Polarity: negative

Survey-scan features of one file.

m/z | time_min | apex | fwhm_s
288.976 | 9.98 | 5.9e4 | 10
381.085 | 9.98 | 5.7e4 | 4
142.015 | 9.98 | 5.6e4 | 7
465.070 | 9.98 | 5.3e4 | 4
496.084 | 9.98 | 5.1e4 | 16
317.016 | 9.98 | 4.7e4 | 12
303.017 | 9.98 | 4.6e4 | 6
159.066 | 9.98 | 4.4e4 | 6
672.089 | 9.98 | 4.3e4 | 12
461.075 | 10.00 | 3.0e5 | 23
423.023 | 10.00 | 8.6e4 | 12
237.125 | 10.00 | 7.4e4 | 18
78.959 | 10.01 | 6.1e5 | 12
478.091 | 10.01 | 3.2e5 | 13
515.034 | 10.01 | 2.1e5 | 7
698.105 | 10.01 | 1.7e5 | 9
351.007 | 10.01 | 1.6e5 | 9
526.087 | 10.01 | 1.4e5 | 9
389.033 | 10.01 | 1.4e5 | 24
382.081 | 10.01 | 1.3e5 | 22
541.035 | 10.01 | 1.2e5 | 12
402.988 | 10.01 | 1.2e5 | 9
709.034 | 10.01 | 1.1e5 | 6
137.025 | 10.01 | 1.0e5 | 13
330.047 | 10.01 | 9.9e4 | 20
100.041 | 10.01 | 8.8e4 | 18
115.077 | 10.01 | 8.7e4 | 10
538.980 | 10.01 | 7.9e4 | 7
166.045 | 10.01 | 7.7e4 | 6
509.096 | 10.01 | 7.5e4 | 6
114.056 | 10.01 | 7.4e4 | 6
293.052 | 10.01 | 7.0e4 | 4
448.104 | 10.01 | 6.3e4 | 12
455.086 | 10.01 | 5.6e4 | 13
307.049 | 10.01 | 5.4e4 | 4
348.062 | 10.01 | 5.1e4 | 7
383.065 | 10.01 | 4.1e4 | 7
537.016 | 10.03 | 2.5e5 | 10
365.003 | 10.03 | 2.5e5 | 10
248.984 | 10.03 | 2.3e5 | 9
393.038 | 10.03 | 1.0e5 | 6
137.034 | 10.03 | 9.0e4 | 10
208.018 | 10.03 | 7.4e4 | 15
143.035 | 10.03 | 7.4e4 | 9
407.007 | 10.03 | 5.8e4 | 12
239.141 | 10.03 | 5.6e4 | 3
389.015 | 10.03 | 4.5e4 | 4
472.064 | 10.03 | 4.3e4 | 12
387.015 | 10.05 | 7.2e4 | 10
424.055 | 10.05 | 5.6e4 | 18
453.089 | 10.05 | 4.4e4 | 13
177.004 | 10.06 | 3.2e5 | 28
127.999 | 10.06 | 3.1e5 | 34
371.020 | 10.06 | 2.2e5 | 10
377.018 | 10.06 | 1.7e5 | 22
204.999 | 10.06 | 1.2e5 | 69
527.107 | 10.06 | 1.1e5 | 12
409.100 | 10.06 | 1.1e5 | 10
370.985 | 10.06 | 9.7e4 | 11
175.004 | 10.06 | 9.7e4 | 10
366.967 | 10.06 | 8.9e4 | 10
319.032 | 10.06 | 8.3e4 | 11
493.065 | 10.06 | 8.2e4 | 12
426.045 | 10.06 | 7.3e4 | 6
494.083 | 10.06 | 6.3e4 | 12
90.028 | 10.06 | 6.3e4 | 9
439.055 | 10.06 | 5.7e4 | 7
394.053 | 10.08 | 5.9e5 | 21
495.080 | 10.08 | 2.3e5 | 13
175.043 | 10.08 | 1.4e5 | 9
143.108 | 10.08 | 1.3e5 | 78
487.101 | 10.08 | 1.3e5 | 10
370.025 | 10.08 | 1.3e5 | 9
185.083 | 10.08 | 8.1e4 | 10
336.047 | 10.08 | 7.3e4 | 9
401.011 | 10.08 | 6.7e4 | 6
200.025 | 10.08 | 6.3e4 | 10
525.091 | 10.08 | 5.6e4 | 16
157.087 | 10.08 | 5.4e4 | 7
478.074 | 10.08 | 5.4e4 | 4
362.054 | 10.08 | 5.1e4 | 3
350.074 | 10.08 | 5.0e4 | 3
293.052 | 10.08 | 5.0e4 | 7
579.012 | 10.08 | 5.0e4 | 7
287.041 | 10.08 | 4.7e4 | 13
350.011 | 10.08 | 4.5e4 | 9
319.058 | 10.08 | 4.3e4 | 7
297.048 | 10.08 | 4.3e4 | 7
598.038 | 10.10 | 2.2e5 | 12
174.965 | 10.11 | 4.2e5 | 4
376.058 | 10.11 | 2.4e5 | 18
267.073 | 10.11 | 2.4e5 | 13
249.062 | 10.11 | 1.7e5 | 12
346.057 | 10.11 | 1.4e5 | 17
405.049 | 10.11 | 1.2e5 | 3
112.999 | 10.11 | 9.7e4 | 9
259.023 | 10.11 | 9.1e4 | 12
341.027 | 10.11 | 7.2e4 | 12
529.086 | 10.11 | 6.5e4 | 10
172.026 | 10.11 | 6.1e4 | 7
465.070 | 10.11 | 6.0e4 | 3
234.026 | 10.11 | 4.9e4 | 7
376.022 | 10.11 | 4.7e4 | 10
290.968 | 10.11 | 4.3e4 | 9
385.017 | 10.13 | 1.3e5 | 13
620.022 | 10.13 | 9.7e4 | 12
125.025 | 10.13 | 6.2e4 | 24
403.027 | 10.13 | 6.1e4 | 12
229.013 | 10.13 | 5.3e4 | 4
152.035 | 10.13 | 5.3e4 | 12
602.057 | 10.15 | 5.0e4 | 12
340.061 | 10.16 | 8.5e4 | 15
624.041 | 10.16 | 7.5e4 | 12
853.059 | 10.16 | 7.2e4 | 7
511.076 | 10.16 | 5.9e4 | 13
466.003 | 10.16 | 5.8e4 | 12
189.041 | 10.16 | 5.8e4 | 6
504.000 | 10.16 | 4.1e4 | 9
323.029 | 10.18 | 1.7e5 | 10
323.016 | 10.18 | 5.7e4 | 12
409.009 | 10.18 | 1.1e5 | 23
313.045 | 10.18 | 9.1e4 | 9
447.992 | 10.18 | 8.4e4 | 17
394.033 | 10.18 | 6.4e4 | 19
523.075 | 10.18 | 6.3e4 | 46
233.155 | 10.18 | 5.9e4 | 3
230.987 | 10.18 | 5.4e4 | 10
454.572 | 10.18 | 4.9e4 | 11
248.078 | 10.18 | 4.3e4 | 6
235.046 | 10.18 | 4.3e4 | 4
71.014 | 10.21 | 4.5e5 | 6
91.022 | 10.21 | 1.7e5 | 81
191.092 | 10.21 | 9.3e4 | 7
129.024 | 10.21 | 9.0e4 | 7
640.036 | 10.21 | 6.1e4 | 15
201.017 | 10.21 | 5.5e4 | 7
143.035 | 10.21 | 5.3e4 | 7
127.040 | 10.21 | 5.2e4 | 9
219.051 | 10.21 | 5.0e4 | 12
331.049 | 10.23 | 5.0e5 | 10
335.044 | 10.23 | 4.5e5 | 35
146.982 | 10.23 | 1.1e5 | 7
279.054 | 10.23 | 1.0e5 | 4
330.053 | 10.23 | 9.9e4 | 9
568.131 | 10.23 | 8.6e4 | 21
354.058 | 10.23 | 6.4e4 | 6
304.068 | 10.23 | 5.3e4 | 7
128.982 | 10.23 | 5.2e4 | 6
294.050 | 10.23 | 5.0e4 | 12
83.025 | 10.23 | 4.9e4 | 13
345.045 | 10.23 | 4.4e4 | 13
366.868 | 10.23 | 4.3e4 | 27
567.068 | 10.23 | 4.2e4 | 4
383.066 | 10.23 | 4.1e4 | 4
73.030 | 10.26 | 3.2e5 | 9
613.144 | 10.26 | 2.5e5 | 12
191.010 | 10.26 | 2.1e5 | 25
209.020 | 10.26 | 1.1e5 | 7
175.001 | 10.26 | 8.7e4 | 7
628.060 | 10.26 | 7.7e4 | 15
227.202 | 10.26 | 7.0e4 | 7
159.030 | 10.26 | 5.5e4 | 6
367.239 | 10.26 | 4.6e4 | 22
76.970 | 10.28 | 2.8e5 | 67
130.999 | 10.28 | 2.3e5 | 31
217.016 | 10.28 | 1.9e5 | 24
191.029 | 10.28 | 1.6e5 | 9
258.039 | 10.28 | 1.6e5 | 13
291.053 | 10.28 | 1.0e5 | 12
303.054 | 10.28 | 9.3e4 | 9
171.140 | 10.28 | 9.0e4 | 6
130.088 | 10.28 | 8.0e4 | 57
804.093 | 10.28 | 7.0e4 | 9
213.002 | 10.28 | 6.9e4 | 16
498.104 | 10.28 | 6.1e4 | 20
228.052 | 10.28 | 6.1e4 | 7
160.026 | 10.28 | 4.7e4 | 6
154.088 | 10.28 | 4.5e4 | 7
333.028 | 10.28 | 4.3e4 | 6
302.534 | 10.30 | 3.5e5 | 12
614.147 | 10.30 | 6.3e4 | 13
332.052 | 10.30 | 5.5e4 | 13
83.014 | 10.31 | 5.8e5 | 30
361.019 | 10.31 | 4.5e5 | 10
364.058 | 10.31 | 2.9e5 | 8
379.030 | 10.31 | 2.6e5 | 12
168.991 | 10.31 | 2.4e5 | 12
345.024 | 10.31 | 2.2e5 | 8
395.029 | 10.31 | 1.9e5 | 31
471.027 | 10.31 | 1.6e5 | 18
346.047 | 10.31 | 1.5e5 | 10
190.950 | 10.31 | 1.4e5 | 31
131.024 | 10.31 | 1.4e5 | 24
275.041 | 10.31 | 1.1e5 | 21
397.044 | 10.31 | 9.8e4 | 13
461.025 | 10.31 | 8.1e4 | 13
444.017 | 10.31 | 6.5e4 | 6
208.950 | 10.31 | 6.0e4 | 18
502.981 | 10.31 | 5.9e4 | 14
90.028 | 10.31 | 5.8e4 | 12
539.002 | 10.31 | 5.6e4 | 12
318.047 | 10.31 | 5.6e4 | 4
566.116 | 10.31 | 4.6e4 | 22
341.064 | 10.31 | 4.4e4 | 4
147.025 | 10.33 | 1.9e5 | 7
147.079 | 10.33 | 1.3e5 | 6
111.020 | 10.33 | 9.0e4 | 60
157.051 | 10.33 | 8.7e4 | 39
637.051 | 10.33 | 8.3e4 | 14
655.061 | 10.33 | 6.0e4 | 15
103.040 | 10.33 | 5.6e4 | 9
207.052 | 10.33 | 5.3e4 | 10
73.030 | 10.35 | 2.8e5 | 10
191.013 | 10.35 | 2.2e5 | 18
584.126 | 10.35 | 4.8e4 | 19
381.015 | 10.35 | 4.5e4 | 10
246.028 | 10.35 | 4.4e4 | 10
381.033 | 10.35 | 4.2e4 | 6
505.032 | 10.37 | 4.8e4 | 15
377.035 | 10.37 | 4.2e4 | 7
291.084 | 10.38 | 2.9e5 | 15
443.015 | 10.38 | 2.4e5 | 15
147.024 | 10.38 | 2.0e5 | 16
425.004 | 10.38 | 2.0e5 | 15
152.981 | 10.38 | 1.9e5 | 27
755.082 | 10.38 | 1.6e5 | 15
361.039 | 10.38 | 1.3e5 | 21
129.015 | 10.38 | 1.3e5 | 18
129.025 | 10.38 | 1.3e5 | 10
520.992 | 10.38 | 8.5e4 | 13
143.072 | 10.38 | 7.8e4 | 33
487.021 | 10.38 | 6.2e4 | 10
385.089 | 10.38 | 5.8e4 | 10
277.145 | 10.38 | 5.7e4 | 11
233.155 | 10.38 | 5.5e4 | 18
152.036 | 10.38 | 5.2e4 | 39
293.998 | 10.38 | 4.6e4 | 9
489.037 | 10.38 | 4.3e4 | 15
520.087 | 10.38 | 4.3e4 | 12
441.051 | 10.40 | 3.9e5 | 18
334.047 | 10.40 | 1.1e5 | 35
353.054 | 10.40 | 5.6e5 | 24
343.029 | 10.40 | 1.9e5 | 19
281.028 | 10.40 | 1.1e5 | 21
135.945 | 10.40 | 1.0e5 | 61
294.994 | 10.40 | 9.7e4 | 24
208.047 | 10.40 | 9.3e4 | 19
129.058 | 10.40 | 9.3e4 | 15
134.047 | 10.40 | 7.8e4 | 7
171.103 | 10.40 | 7.3e4 | 50
114.056 | 10.40 | 6.3e4 | 55
162.013 | 10.40 | 6.3e4 | 7
251.018 | 10.40 | 6.0e4 | 18
228.052 | 10.40 | 5.9e4 | 3
292.087 | 10.42 | 4.6e4 | 13
249.027 | 10.43 | 9.6e4 | 9
239.017 | 10.43 | 8.0e4 | 12
313.005 | 10.43 | 6.8e4 | 25
299.039 | 10.43 | 5.9e4 | 18
439.014 | 10.43 | 5.4e4 | 18
263.018 | 10.43 | 4.5e4 | 18
619.044 | 10.43 | 4.3e4 | 18
231.000 | 10.43 | 4.1e4 | 7
423.040 | 10.45 | 4.4e5 | 21
422.076 | 10.45 | 6.0e4 | 16
247.031 | 10.45 | 6.0e5 | 13
341.074 | 10.45 | 4.8e5 | 30
424.043 | 10.45 | 2.9e5 | 30
166.055 | 10.45 | 2.1e5 | 84
405.030 | 10.45 | 2.1e5 | 24
231.052 | 10.45 | 1.3e5 | 11
191.008 | 10.45 | 1.1e5 | 12
102.028 | 10.45 | 8.6e4 | 39
230.987 | 10.45 | 6.1e4 | 14
442.055 | 10.45 | 5.8e4 | 16
372.972 | 10.45 | 5.4e4 | 15
126.020 | 10.45 | 4.8e4 | 26
190.951 | 10.48 | 1.3e5 | 7
426.043 | 10.48 | 1.1e5 | 22
231.028 | 10.48 | 1.0e5 | 9
327.034 | 10.48 | 8.7e4 | 36
455.086 | 10.48 | 5.9e4 | 11
112.041 | 10.48 | 5.9e4 | 6
74.994 | 10.48 | 4.3e4 | 12
180.990 | 10.48 | 4.3e4 | 8
140.012 | 10.50 | 2.9e5 | 17
175.017 | 10.50 | 2.5e5 | 15
122.025 | 10.50 | 5.3e4 | 21
539.068 | 10.50 | 4.6e4 | 12
147.025 | 10.53 | 9.7e4 | 17
407.045 | 10.53 | 7.6e4 | 37
318.047 | 10.53 | 7.1e4 | 12
342.077 | 10.53 | 5.8e4 | 31
390.983 | 10.53 | 5.4e4 | 27
440.999 | 10.53 | 4.5e4 | 19
90.028 | 10.53 | 4.4e4 | 8
129.059 | 10.53 | 4.2e4 | 20
82.030 | 10.53 | 4.2e4 | 14
399.044 | 10.55 | 1.3e5 | 13
417.054 | 10.55 | 9.6e4 | 13
115.077 | 10.55 | 7.0e4 | 48
389.022 | 10.55 | 6.0e4 | 23
421.025 | 10.58 | 1.4e5 | 13
229.012 | 10.58 | 9.2e4 | 21
415.038 | 10.58 | 6.6e4 | 8
437.020 | 10.58 | 5.5e4 | 12
439.035 | 10.58 | 4.9e4 | 15
220.179 | 10.58 | 4.1e4 | 11
228.997 | 10.60 | 1.9e5 | 14
154.088 | 10.60 | 5.1e4 | 11
83.014 | 10.63 | 3.9e5 | 18
191.091 | 10.63 | 7.4e4 | 20
172.958 | 10.63 | 7.3e4 | 23
143.072 | 10.63 | 7.3e4 | 20
135.045 | 10.63 | 5.2e4 | 11
201.052 | 10.63 | 4.7e4 | 14
185.010 | 10.66 | 4.7e5 | 44
261.110 | 10.66 | 2.3e5 | 12
175.086 | 10.66 | 2.2e5 | 18
355.053 | 10.66 | 7.7e4 | 12
322.045 | 10.66 | 5.7e4 | 6
302.052 | 10.66 | 5.4e4 | 12
359.044 | 10.68 | 6.0e5 | 8
319.049 | 10.68 | 4.0e5 | 9
358.048 | 10.68 | 1.7e5 | 6
373.040 | 10.68 | 1.3e5 | 3
118.999 | 10.68 | 1.2e5 | 36
318.053 | 10.68 | 1.1e5 | 3
311.063 | 10.68 | 8.0e4 | 9
265.021 | 10.68 | 5.7e4 | 13
190.949 | 10.68 | 5.6e4 | 9
205.160 | 10.68 | 5.0e4 | 6
144.031 | 10.68 | 4.7e4 | 18
169.099 | 10.68 | 4.6e4 | 15
101.036 | 10.68 | 4.6e4 | 14
279.054 | 10.70 | 1.8e5 | 3
337.042 | 10.70 | 1.3e5 | 20
259.023 | 10.71 | 4.9e5 | 13
185.021 | 10.71 | 2.3e5 | 14
179.048 | 10.71 | 1.4e5 | 6
96.978 | 10.71 | 1.2e5 | 72
175.036 | 10.71 | 1.1e5 | 8
178.992 | 10.71 | 8.6e4 | 9
188.020 | 10.71 | 8.5e4 | 15
171.140 | 10.71 | 7.2e4 | 38
371.048 | 10.71 | 6.6e4 | 18
221.061 | 10.71 | 6.1e4 | 9
555.104 | 10.71 | 5.9e4 | 12
404.054 | 10.71 | 5.6e4 | 15
160.026 | 10.71 | 5.4e4 | 26
482.082 | 10.71 | 5.3e4 | 10
241.031 | 10.71 | 4.9e4 | 8
348.058 | 10.71 | 4.9e4 | 5
389.058 | 10.71 | 4.8e4 | 14
232.047 | 10.71 | 4.7e4 | 10
310.979 | 10.71 | 4.7e4 | 6
182.994 | 10.71 | 4.2e4 | 9
380.048 | 10.73 | 1.1e5 | 15
398.059 | 10.73 | 9.1e4 | 19
263.040 | 10.73 | 6.2e4 | 18
201.038 | 10.73 | 3.2e5 | 15
363.075 | 10.73 | 2.9e5 | 9
95.980 | 10.73 | 1.7e5 | 91
179.065 | 10.73 | 1.7e5 | 11
212.021 | 10.73 | 1.3e5 | 18
172.026 | 10.73 | 1.2e5 | 12
179.119 | 10.73 | 1.0e5 | 9
235.046 | 10.73 | 7.1e4 | 18
378.074 | 10.73 | 6.3e4 | 9
324.066 | 10.73 | 5.6e4 | 19
335.064 | 10.73 | 5.5e4 | 12
246.074 | 10.73 | 4.7e4 | 11
291.037 | 10.73 | 4.3e4 | 12
82.030 | 10.73 | 4.1e4 | 8
359.121 | 10.75 | 3.8e5 | 9
435.056 | 10.75 | 5.4e4 | 10
367.106 | 10.76 | 2.0e5 | 8
125.025 | 10.76 | 1.8e5 | 17
141.020 | 10.76 | 1.7e5 | 18
283.031 | 10.76 | 1.2e5 | 12
174.948 | 10.76 | 1.1e5 | 18
219.037 | 10.76 | 1.0e5 | 12
323.079 | 10.76 | 7.8e4 | 6
318.084 | 10.76 | 4.5e4 | 18
395.065 | 10.78 | 5.8e5 | 11
277.033 | 10.78 | 3.5e5 | 9
379.069 | 10.78 | 3.4e5 | 20
397.081 | 10.78 | 2.6e5 | 9
440.074 | 10.78 | 1.7e5 | 18
411.060 | 10.78 | 7.8e4 | 13
390.050 | 10.78 | 6.0e4 | 12
362.079 | 10.78 | 5.2e4 | 12
364.058 | 10.78 | 3.7e5 | 9
239.078 | 10.78 | 3.4e5 | 14
299.016 | 10.78 | 2.6e5 | 11
394.068 | 10.78 | 1.6e5 | 11
130.015 | 10.78 | 1.5e5 | 15
216.929 | 10.78 | 1.5e5 | 12
320.068 | 10.78 | 1.3e5 | 8
236.042 | 10.78 | 1.3e5 | 9
